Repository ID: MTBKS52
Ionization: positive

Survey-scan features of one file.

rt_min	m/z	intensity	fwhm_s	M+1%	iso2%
3.66	501.124	1.5e1	4	-	-
3.67	845.183	2.4e1	4	-	-
3.68	191.144	4.2e1	3	-	-
3.68	450.116	2.6e1	5	-	-
3.68	431.096	2.3e1	4	-	-
3.69	294.113	1.6e1	2	-	-
3.70	317.220	2.0e1	3	-	-
3.70	130.967	4.4e1	39	-	-
3.70	263.139	4.2e1	3	-	-
3.71	147.043	3.7e1	3	-	-
3.73	113.965	5.6e1	10	-	-
3.73	437.193	5.0e1	4	-	-
3.73	141.959	4.2e1	23	-	-
3.74	743.200	6.5e1	7	39	-
3.74	128.954	3.5e1	9	-	-
3.74	111.022	2.9e1	7	-	-
3.75	186.956	1.9e1	5	-	-
3.76	158.005	2.2e1	8	-	-
3.77	245.190	4.1e1	3	-	-
3.77	102.017	1.8e1	4	-	-
3.78	453.156	1.9e1	2	-	-
3.78	115.963	1.2e1	8	-	-
3.79	451.124	2.9e1	3	-	-
3.81	461.098	3.0e1	3	-	-
3.81	338.550	2.9e1	4	-	-
3.81	459.121	2.2e1	4	-	-
3.81	111.983	1.4e1	5	-	-
3.81	608.101	7.4e1	6	36	24
3.81	597.146	6.6e1	8	-	-
3.81	564.138	6.4e1	6	-	-
3.81	681.062	4.7e1	4	-	-
3.81	1795.331	3.5e1	4	-	-
3.81	318.205	3.2e1	2	-	-
3.81	724.055	2.2e1	3	-	-
3.82	680.059	5.7e1	6	-	-
3.82	614.143	5.4e1	4	-	-
3.82	620.100	1.5e1	4	-	-
3.83	406.167	6.1e1	9	25	-
3.83	207.057	1.4e1	4	-	-
3.84	111.021	2.1e1	5	-	-
